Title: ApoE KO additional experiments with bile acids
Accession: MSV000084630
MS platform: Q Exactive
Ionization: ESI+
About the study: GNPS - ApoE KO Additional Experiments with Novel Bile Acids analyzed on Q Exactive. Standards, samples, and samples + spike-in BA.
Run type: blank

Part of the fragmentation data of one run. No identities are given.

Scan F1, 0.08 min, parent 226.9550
Product m/z	RA
90.9772	53
125.0961	42
167.0705	80
185.9279	307
186.9360	42
203.8946	45
203.9386	888
208.9438	638
221.9050	212
226.9545	1000

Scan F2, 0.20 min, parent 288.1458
Product m/z	RA
76.9838	46
77.8989	52
91.0580	99
149.0452	90
151.0246	74
164.1153	55
173.0271	261
175.0427	1000
177.8416	47
187.0429	448
189.0583	310
191.0379	296
193.0532	807
195.0322	85
209.0481	436
247.0601	73
249.0978	571
265.0261	58

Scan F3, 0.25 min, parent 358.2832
Product m/z	RA
80.9483	67
81.0704	113
95.0861	113
135.1166	166
149.1319	88
150.1365	66
162.1360	114
215.1803	104
216.1832	107
243.1020	66
248.1736	79
276.2039	151
309.9568	113
309.9962	228
358.2820	1000

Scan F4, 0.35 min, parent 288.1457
Product m/z	RA
86.0972	49
91.0582	126
135.0029	60
149.0452	64
151.0249	77
173.0272	235
175.0427	1000
187.0428	406
189.0584	340
191.0378	264
193.0535	703
195.0329	82
207.0332	55
209.0485	396
215.7668	43
247.0611	74
249.0978	500
270.2425	70

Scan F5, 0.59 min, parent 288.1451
Product m/z	RA
91.0581	94
149.0454	65
151.0246	102
173.0266	214
175.0428	1000
187.0426	333
189.0584	214
191.0378	267
193.0534	642
205.0535	43
206.8491	45
209.0481	396
247.0604	71
247.0830	53
249.0980	635
263.1145	83

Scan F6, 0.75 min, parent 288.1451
Product m/z	RA
91.0582	84
151.0237	69
173.0267	212
175.0427	1000
187.0427	301
188.9840	41
189.0583	191
191.0372	251
193.0532	579
205.0536	45
209.0478	426
247.0593	47
249.0980	476
263.1145	59

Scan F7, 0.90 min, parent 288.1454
Product m/z	RA
91.0579	111
149.0454	86
151.0244	68
173.0271	172
175.0429	1000
187.0428	451
189.0589	356
191.0376	338
193.0533	718
195.0327	87
209.0482	425
249.0978	646
263.1143	71

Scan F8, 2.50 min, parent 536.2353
Product m/z	RA
80.9487	108
95.0872	53
148.0048	70
190.9449	58
411.2525	92
480.8366	78
500.2137	134
518.2260	76
536.2360	1000

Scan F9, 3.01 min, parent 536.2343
Product m/z	RA
59.9980	30
80.9490	37
140.0678	45
148.0044	48
153.0471	33
271.8309	35
279.8908	30
309.7553	33
309.8054	188
309.8402	76
344.2148	41
352.1529	35
389.7711	32
411.2508	94
455.4315	41
500.2132	152
518.2258	154
536.2360	1000

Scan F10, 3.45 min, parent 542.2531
Product m/z	RA
80.9486	115
101.0602	117
140.0681	51
150.8773	49
309.7724	72
309.7919	83
309.8289	132
325.1718	51
339.2315	51
449.9880	64
542.2526	1000

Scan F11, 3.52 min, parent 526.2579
Product m/z	RA
80.9486	88
82.9458	47
88.0402	57
98.9707	51
140.0679	44
184.0737	55
309.7603	55
309.8135	214
341.3052	118
451.7175	54
526.2577	1000

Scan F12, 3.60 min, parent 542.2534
Product m/z	RA
52.9997	46
80.9484	142
140.0681	56
309.7671	84
309.8143	244
309.8499	64
488.5497	51
500.3535	48
542.2531	1000

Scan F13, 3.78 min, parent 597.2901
Product m/z	RA
80.9488	50
89.0605	44
107.0865	48
115.0871	70
126.0223	271
135.1182	50
147.1169	42
175.1489	64
201.1650	93
208.0653	76
215.1800	121
309.8235	232
309.8540	70
339.2705	142
418.2184	45
464.2837	1000
475.6859	43
482.2949	65

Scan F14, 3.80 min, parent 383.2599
Product m/z	RA
80.9485	131
81.0706	22
82.9456	23
121.0629	27
123.0420	83
137.0577	36
181.0832	28
182.0813	40
237.1099	27
250.3042	23
309.7971	106
309.8349	49
338.8149	26
362.7126	24
365.1437	28
365.2485	56
383.2588	1000

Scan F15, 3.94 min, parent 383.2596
Product m/z	RA
79.9816	19
80.9487	115
82.9457	30
123.0422	76
137.0581	34
181.0844	24
237.1101	29
309.8220	106
357.7176	25
365.2498	27
383.2592	1000

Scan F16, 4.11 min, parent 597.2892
Product m/z	RA
64.9782	51
73.0999	52
80.9484	106
115.0870	123
126.0223	339
175.1489	103
201.1637	112
208.0642	129
215.1816	52
309.8159	244
309.8461	80
321.2570	69
327.1389	63
339.2673	145
463.2673	74
464.2839	1000
482.2915	62
504.6047	49

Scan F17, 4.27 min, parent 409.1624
Product m/z	RA
60.9616	14
64.0296	13
80.9486	177
82.9456	23
90.9773	38
101.0601	32
118.8878	12
123.0420	49
137.0575	14
166.7918	15
177.0885	25
179.0682	19
193.0826	16
237.1112	27
251.9760	14
309.7983	60
309.8351	27
409.1631	1000

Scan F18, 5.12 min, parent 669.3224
Product m/z	RA
120.9664	84
123.0424	59
149.0215	54
176.9925	608
195.0033	218
228.9881	64
246.9982	561
265.0086	300
279.0258	85
288.0248	45
321.0369	64
339.0453	1000
515.3196	759
577.2745	188
669.3228	813

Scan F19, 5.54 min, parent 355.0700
Product m/z	RA
73.0476	170
82.9456	81
90.9773	77
91.0580	1000
93.0371	49
95.0165	81
114.0738	258
268.9785	121
285.0099	432
303.0206	223
308.9001	156
355.0704	389

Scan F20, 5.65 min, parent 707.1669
Product m/z	RA
91.0580	1000
93.0552	180
123.0424	175
167.0559	198
223.0633	281
224.0643	257
225.0626	177
287.0073	206
299.0630	184
300.0629	226
301.0588	264
302.0608	260
356.0715	260
357.0682	425
358.0687	375
361.0282	242
362.0282	193
707.1692	708

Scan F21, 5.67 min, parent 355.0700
Product m/z	RA
73.0475	163
82.9456	86
90.9772	77
91.0580	1000
114.0738	253
123.0419	41
268.9783	123
285.0099	415
303.0202	218
308.9001	58
355.0702	454

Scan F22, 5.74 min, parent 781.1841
Product m/z	RA
73.0476	180
91.0580	1000
93.0549	175
114.0736	170
167.0560	229
223.0636	277
224.0640	162
225.0423	191
299.0606	333
300.0618	317
301.0598	303
302.0611	215
355.0707	233
356.0713	350
357.0696	407
358.0692	307
361.0270	180
781.1833	180

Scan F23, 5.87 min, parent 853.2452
Product m/z	RA
73.0476	173
91.0580	1000
114.0738	185
167.0556	254
223.0638	195
225.0430	161
285.0094	240
287.0074	133
299.0614	379
300.0617	242
301.0605	144
355.0699	391
356.0708	371
357.0686	269
358.0683	147
359.0282	208
360.0290	186
361.0269	152

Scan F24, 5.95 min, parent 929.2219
Product m/z	RA
73.0476	179
91.0580	1000
93.0548	127
114.0741	234
167.0556	208
223.0637	214
285.0105	195
286.0108	176
299.0614	375
300.0623	232
301.0610	224
355.0701	233
356.0704	272
357.0681	323
358.0674	191
359.0294	197
361.0276	221
362.0281	142

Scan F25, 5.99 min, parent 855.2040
Product m/z	RA
73.0476	161
91.0580	1000
93.0548	133
114.0737	240
167.0556	212
223.0641	119
285.0091	176
287.0069	145
299.0631	172
300.0621	196
301.0602	310
302.0611	134
355.0700	173
356.0720	254
357.0686	335
358.0693	305
361.0248	153
362.0282	151

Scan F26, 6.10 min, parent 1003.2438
Product m/z	RA
73.0477	153
91.0580	1000
93.0548	173
114.0737	232
167.0562	199
223.0640	194
225.0425	134
287.0089	136
299.0625	289
300.0621	234
301.0590	166
355.0700	136
356.0705	276
357.0688	292
359.0290	189
360.0277	137
361.0274	188
362.0265	147

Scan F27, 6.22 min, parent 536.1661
Product m/z	RA
73.0475	102
91.0579	174
149.0450	160
167.0556	369
223.0639	50
225.0430	46
239.0950	85
281.0510	110
283.0305	49
299.0619	1000
344.9767	121
359.0287	80
415.0371	96

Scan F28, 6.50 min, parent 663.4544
Product m/z	RA
57.0708	270
327.0782	311
383.1410	527
439.2038	712
495.2666	1000
551.3292	415
607.3919	203

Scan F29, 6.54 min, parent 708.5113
Product m/z	RA
57.0708	125
64.9781	50
200.9521	44
327.0790	106
383.1411	264
439.2041	626
440.2054	47
441.2079	61
495.2664	1000
496.2670	63
497.2703	97
551.3293	483
553.3379	51
607.3914	374
609.3976	49
663.4539	201

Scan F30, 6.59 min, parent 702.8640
Product m/z	RA
90.9773	492
158.9643	596
226.9519	1000
294.9389	51
362.9268	158

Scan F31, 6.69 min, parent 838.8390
Product m/z	RA
90.9773	346
158.9643	528
226.9518	1000
294.9398	49
362.9272	170
430.9145	114

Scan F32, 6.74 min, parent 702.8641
Product m/z	RA
90.9773	438
158.9643	517
226.9518	1000
294.9391	40
362.9267	150

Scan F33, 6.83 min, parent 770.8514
Product m/z	RA
90.9773	411
158.9643	529
226.9518	1000
362.9269	173
430.9146	68

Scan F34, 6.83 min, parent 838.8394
Product m/z	RA
90.9773	316
158.9644	512
226.9518	1000
294.9398	43
362.9269	174
430.9144	132

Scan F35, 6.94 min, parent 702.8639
Product m/z	RA
90.9773	459
158.9643	545
226.9518	1000
294.9395	43
362.9269	150

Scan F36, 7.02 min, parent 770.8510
Product m/z	RA
90.9772	407
158.9642	531
226.9517	1000
362.9267	166
430.9140	69

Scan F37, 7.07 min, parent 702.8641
Product m/z	RA
90.9772	482
158.9643	572
226.9517	1000
294.9391	48
362.9268	167

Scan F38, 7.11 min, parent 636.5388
Product m/z	RA
82.0659	35
90.9773	139
158.9642	129
226.9516	131
228.9559	66
236.2383	53
250.2532	230
252.2693	63
264.2689	745
282.2785	77
311.2943	59
332.2923	30
572.5380	339
618.6234	32
636.5364	1000

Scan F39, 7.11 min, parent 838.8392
Product m/z	RA
90.9772	359
158.9642	566
226.9517	1000
294.9396	42
362.9266	180
430.9138	122

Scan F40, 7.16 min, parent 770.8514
Product m/z	RA
90.9772	467
158.9642	545
226.9517	1000
362.9265	174
430.9139	74

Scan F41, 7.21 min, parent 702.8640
Product m/z	RA
90.9772	456
158.9642	562
226.9517	1000
294.9390	45
362.9268	156

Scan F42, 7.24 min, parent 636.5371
Product m/z	RA
90.9773	118
109.0503	30
122.0582	27
136.0736	18
158.9642	113
161.0188	17
226.9518	128
227.9558	25
228.9561	61
236.2375	18
250.2532	82
264.2686	263
282.2800	28
332.2932	22
404.3512	33
572.5383	378
572.6299	19
636.5365	1000

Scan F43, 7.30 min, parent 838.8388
Product m/z	RA
90.9773	342
158.9643	451
226.9518	1000
362.9268	170
430.9145	122

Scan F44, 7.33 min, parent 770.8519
Product m/z	RA
90.9773	477
158.9643	582
226.9518	1000
294.9396	42
362.9268	166
430.9142	60

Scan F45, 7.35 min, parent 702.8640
Product m/z	RA
90.9772	473
158.9643	584
226.9517	1000
294.9393	41
362.9267	166

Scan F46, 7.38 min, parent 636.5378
Product m/z	RA
90.9774	229
92.9816	23
122.0580	31
158.9643	188
160.9686	35
161.0189	29
226.9519	229
227.9554	25
228.9564	96
249.9422	21
250.2539	36
264.2683	92
268.2996	26
296.9947	23
306.2783	22
404.3514	23
572.5385	355
636.5369	1000

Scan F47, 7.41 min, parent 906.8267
Product m/z	RA
90.9773	348
158.9644	505
226.9519	1000
362.9268	189
430.9149	116

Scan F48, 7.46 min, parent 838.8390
Product m/z	RA
90.9772	353
158.9643	494
226.9518	1000
362.9265	168
430.9140	131

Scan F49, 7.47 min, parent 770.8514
Product m/z	RA
90.9773	402
158.9643	533
226.9518	1000
294.9395	44
362.9270	180
430.9143	67

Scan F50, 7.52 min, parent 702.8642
Product m/z	RA
90.9773	473
158.9643	565
226.9518	1000
294.9390	45
362.9267	147

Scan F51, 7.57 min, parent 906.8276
Product m/z	RA
90.9772	340
158.9643	524
226.9518	1000
362.9268	173
430.9150	112

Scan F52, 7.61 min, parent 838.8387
Product m/z	RA
90.9772	333
158.9642	500
226.9516	1000
294.9389	49
362.9263	187
430.9140	123

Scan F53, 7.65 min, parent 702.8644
Product m/z	RA
90.9773	447
158.9643	546
226.9518	1000
294.9389	47
362.9267	165
